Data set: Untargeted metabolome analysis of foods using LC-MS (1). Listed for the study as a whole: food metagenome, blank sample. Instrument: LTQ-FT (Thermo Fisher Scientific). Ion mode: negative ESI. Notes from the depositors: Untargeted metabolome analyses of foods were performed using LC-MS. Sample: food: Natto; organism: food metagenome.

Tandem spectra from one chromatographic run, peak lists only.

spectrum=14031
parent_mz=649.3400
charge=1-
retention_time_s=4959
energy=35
mz | relative abundance %
----- | -----
436.1712 | 1
603.2714 | 100
604.2101 | 2
605.4468 | 3
611.6459 | 2
612.5281 | 1
613.4424 | 2
631.5272 | 3

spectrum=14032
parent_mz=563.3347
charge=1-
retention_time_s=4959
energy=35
mz | relative abundance %
----- | -----
273.0979 | 13
291.1428 | 28
333.1992 | 71
382.3124 | 9
502.3408 | 38
503.3925 | 23
518.4550 | 1
527.4056 | 19
545.3227 | 100

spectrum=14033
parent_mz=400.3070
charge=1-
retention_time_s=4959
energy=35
mz | relative abundance %
----- | -----
356.3204 | 100

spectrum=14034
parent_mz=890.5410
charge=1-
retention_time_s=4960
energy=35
mz | relative abundance %
----- | -----
293.1939 | 44
295.2365 | 17
307.1758 | 15
313.2755 | 15
518.2529 | 14
589.4323 | 16
697.4925 | 11
710.6782 | 11
741.4969 | 100
767.5281 | 25
785.1136 | 19
794.4946 | 40
795.8710 | 11
812.4523 | 56
826.4713 | 37
830.3907 | 94
844.3552 | 44
846.5640 | 17
854.4693 | 22
860.0162 | 12
872.3023 | 35
875.6882 | 20

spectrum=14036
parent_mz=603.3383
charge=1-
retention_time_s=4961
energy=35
mz | relative abundance %
----- | -----
178.9569 | 1
279.2454 | 39
293.2148 | 5
321.2359 | 4
323.1907 | 28
341.1813 | 100
561.1477 | 1
585.4357 | 3

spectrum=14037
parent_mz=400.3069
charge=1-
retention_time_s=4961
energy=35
mz | relative abundance %
----- | -----
356.3486 | 100

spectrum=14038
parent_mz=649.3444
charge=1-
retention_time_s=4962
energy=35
mz | relative abundance %
----- | -----
274.9628 | 2
279.2166 | 1
341.1570 | 2
456.1830 | 2
581.2476 | 1
603.3517 | 100
605.2875 | 4
611.5486 | 1
612.4109 | 3
613.4614 | 5
619.7639 | 2
631.4307 | 1
640.1562 | 1

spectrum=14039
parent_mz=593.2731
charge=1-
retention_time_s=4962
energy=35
mz | relative abundance %
----- | -----
223.0415 | 5
224.1069 | 2
241.0251 | 48
241.9655 | 18
243.1653 | 2
277.3070 | 64
278.2742 | 100
315.1176 | 47
316.1099 | 25
317.0553 | 2
333.2587 | 3
413.2435 | 23
414.2493 | 59
415.3348 | 6
432.3984 | 2
550.4062 | 1

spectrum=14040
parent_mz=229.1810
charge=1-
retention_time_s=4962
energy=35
mz | relative abundance %
----- | -----
114.8562 | 3
116.0525 | 13
124.1219 | 1
130.1030 | 49
140.0303 | 2
157.1431 | 2
169.1631 | 8
180.8187 | 1
183.1737 | 15
185.1627 | 100
187.2375 | 1
201.1828 | 2
209.1337 | 2
211.1377 | 20
212.9757 | 5

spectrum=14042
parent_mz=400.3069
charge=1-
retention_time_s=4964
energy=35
mz | relative abundance %
----- | -----
356.3631 | 100

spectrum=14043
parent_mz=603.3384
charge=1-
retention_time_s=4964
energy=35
mz | relative abundance %
----- | -----
178.9995 | 2
279.2584 | 43
320.2402 | 1
321.2073 | 1
323.1668 | 31
341.1856 | 100
351.3004 | 1
558.5854 | 3
559.4548 | 1
572.5399 | 1
584.3453 | 2
585.2690 | 1
586.1173 | 1
594.2009 | 1

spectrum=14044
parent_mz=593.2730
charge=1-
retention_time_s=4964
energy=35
mz | relative abundance %
----- | -----
223.1068 | 6
224.0606 | 2
225.1638 | 1
241.0119 | 51
242.0700 | 19
243.0945 | 4
277.2596 | 63
278.2093 | 100
279.3085 | 14
315.0724 | 56
316.0483 | 24
317.0865 | 4
333.2975 | 1
413.2994 | 28
414.3652 | 61
415.3265 | 15
432.3210 | 2
550.5988 | 1
551.5110 | 1
576.5743 | 1

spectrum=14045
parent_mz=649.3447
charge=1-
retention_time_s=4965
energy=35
mz | relative abundance %
----- | -----
213.1460 | 2
337.2639 | 1
341.1564 | 4
387.0308 | 1
401.2247 | 1
408.3842 | 1
437.2520 | 2
489.2120 | 3
490.6504 | 2
502.2236 | 2
584.9388 | 2
586.2342 | 1
603.3613 | 100
605.1539 | 3
606.1216 | 2
611.5217 | 3
612.6638 | 1
613.2880 | 3
617.3367 | 1
619.2578 | 3
631.3070 | 4
639.9038 | 4

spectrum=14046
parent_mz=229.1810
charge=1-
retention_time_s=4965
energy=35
mz | relative abundance %
----- | -----
93.0125 | 4
115.1367 | 2
116.0589 | 8
130.0572 | 42
141.0937 | 1
169.1689 | 1
183.1409 | 12
185.1650 | 100
187.2021 | 1
199.1494 | 2
209.0886 | 2
211.0557 | 17
213.1239 | 2

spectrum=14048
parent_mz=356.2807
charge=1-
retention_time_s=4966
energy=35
mz | relative abundance %
----- | -----
126.8973 | 3
130.1089 | 2
169.1313 | 2
185.1867 | 1
224.1838 | 4
224.8985 | 2
261.3281 | 3
267.3056 | 2
279.2772 | 2
282.2775 | 2
294.3625 | 8
310.3373 | 42
312.2882 | 100
313.1130 | 1
326.2224 | 3
336.6899 | 7
338.3786 | 24
339.2417 | 3
353.3031 | 1

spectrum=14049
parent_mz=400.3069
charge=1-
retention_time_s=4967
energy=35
mz | relative abundance %
----- | -----
356.3749 | 100
357.3706 | 71

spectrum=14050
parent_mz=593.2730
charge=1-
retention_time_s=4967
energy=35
mz | relative abundance %
----- | -----
223.0522 | 4
224.0172 | 2
241.0677 | 51
242.0926 | 18
242.9869 | 4
277.2719 | 73
278.2851 | 100
279.3180 | 18
315.0961 | 43
316.1622 | 19
317.0978 | 7
333.0526 | 2
334.2399 | 2
413.2432 | 25
414.2855 | 70
415.3304 | 11
432.3329 | 2
550.5093 | 1
577.7372 | 1

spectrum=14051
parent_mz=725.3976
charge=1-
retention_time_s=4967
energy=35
mz | relative abundance %
----- | -----
241.1697 | 2
265.2445 | 8
280.1531 | 3
391.3507 | 5
397.2714 | 8
455.4621 | 5
457.5527 | 3
465.4358 | 2
491.1591 | 2
553.5422 | 2
563.2586 | 3
649.0129 | 2
663.2374 | 3
664.5082 | 2
679.2098 | 100
679.8660 | 3
680.4708 | 3
681.6635 | 3
694.5952 | 2
695.7498 | 2
706.7630 | 3
707.8270 | 4

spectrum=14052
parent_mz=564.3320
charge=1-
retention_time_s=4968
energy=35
mz | relative abundance %
----- | -----
273.2180 | 2
279.3439 | 1
291.1607 | 8
292.1661 | 1
333.1726 | 19
334.2889 | 4
391.3184 | 1
503.4922 | 7
504.3764 | 100
527.3402 | 5
528.4085 | 2
534.5076 | 1
545.3406 | 33
546.4100 | 9

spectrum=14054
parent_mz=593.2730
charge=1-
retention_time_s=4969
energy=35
mz | relative abundance %
----- | -----
223.0227 | 4
233.2160 | 1
241.0992 | 38
277.2699 | 100
278.0128 | 1
315.1422 | 41
333.1177 | 2
413.2386 | 47
431.3710 | 2

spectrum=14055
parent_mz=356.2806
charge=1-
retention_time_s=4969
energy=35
mz | relative abundance %
----- | -----
145.1646 | 2
199.2099 | 2
202.2044 | 2
224.1372 | 4
225.2502 | 5
231.0844 | 1
244.1722 | 1
267.1722 | 1
279.2961 | 1
285.1963 | 2
294.3139 | 9
297.1550 | 1
310.3275 | 41
312.2925 | 100
326.6780 | 2
337.1869 | 16
338.2556 | 29
339.2031 | 2
341.0278 | 1

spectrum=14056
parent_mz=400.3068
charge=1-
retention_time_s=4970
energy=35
mz | relative abundance %
----- | -----
356.3951 | 100
357.3216 | 52

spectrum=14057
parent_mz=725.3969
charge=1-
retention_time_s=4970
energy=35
mz | relative abundance %
----- | -----
279.3274 | 12
287.0515 | 1
298.1951 | 2
315.3523 | 2
389.1799 | 1
397.2858 | 6
415.2584 | 5
428.2930 | 2
434.2581 | 2
447.9930 | 1
462.7818 | 2
605.5621 | 2
609.8182 | 2
637.0361 | 2
664.2880 | 2
674.4833 | 5
679.3372 | 100
680.5451 | 3
681.6322 | 9
695.2750 | 2
706.3564 | 1
707.3931 | 8

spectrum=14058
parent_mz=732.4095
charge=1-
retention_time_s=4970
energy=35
mz | relative abundance %
----- | -----
292.2609 | 3
293.3140 | 4
342.3427 | 3
405.3729 | 10
454.2849 | 3
476.5631 | 2
502.0764 | 4
574.9646 | 2
601.5739 | 2
627.4355 | 4
669.3738 | 2
670.3830 | 2
671.5281 | 14
672.5379 | 100
686.3296 | 80
687.7521 | 11
688.6329 | 5
701.2667 | 3
704.4376 | 2
707.8766 | 6
714.7167 | 7
715.8964 | 3

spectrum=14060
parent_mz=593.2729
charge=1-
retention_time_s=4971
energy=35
mz | relative abundance %
----- | -----
222.9938 | 4
240.9922 | 36
259.1032 | 1
277.2316 | 100
315.1478 | 45
333.0716 | 3
413.2771 | 45
431.3109 | 2

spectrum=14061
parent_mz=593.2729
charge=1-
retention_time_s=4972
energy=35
mz | relative abundance %
----- | -----
223.0403 | 4
241.0131 | 43
242.0523 | 2
275.3247 | 1
277.2437 | 100
278.2978 | 19
315.1609 | 46
316.0215 | 5
333.2427 | 2
413.2438 | 61
414.3474 | 8
431.3034 | 2

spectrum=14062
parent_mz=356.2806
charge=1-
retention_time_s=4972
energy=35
mz | relative abundance %
----- | -----
130.1355 | 7
167.1079 | 3
208.2616 | 2
212.9702 | 2
224.1010 | 11
225.1497 | 8
251.2435 | 2
274.1418 | 2
279.0452 | 12
294.3586 | 31
295.3145 | 4
309.7202 | 10
310.3467 | 100
311.7641 | 50
314.3114 | 2
315.1472 | 2
319.2152 | 5
326.1378 | 2
337.2631 | 54
338.3804 | 88
339.3436 | 2
341.0261 | 2

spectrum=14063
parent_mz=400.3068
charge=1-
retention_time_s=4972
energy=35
mz | relative abundance %
----- | -----
356.4090 | 100
357.3304 | 34

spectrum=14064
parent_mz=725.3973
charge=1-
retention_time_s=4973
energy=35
mz | relative abundance %
----- | -----
265.2035 | 3
276.2780 | 2
279.2452 | 10
283.2523 | 1
391.4305 | 1
397.2908 | 2
462.3522 | 1
553.4691 | 2
558.6882 | 1
589.3272 | 1
633.4651 | 3
637.4505 | 1
664.5491 | 6
672.5552 | 1
673.4606 | 1
679.3240 | 100
680.8783 | 2
681.6024 | 2
694.3152 | 1
706.5701 | 5
707.5377 | 3
711.1931 | 2

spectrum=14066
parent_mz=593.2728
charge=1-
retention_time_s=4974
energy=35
mz | relative abundance %
----- | -----
223.0760 | 4
240.9984 | 40
277.2559 | 100
315.1549 | 47
333.2154 | 2
413.2810 | 56
431.4055 | 1
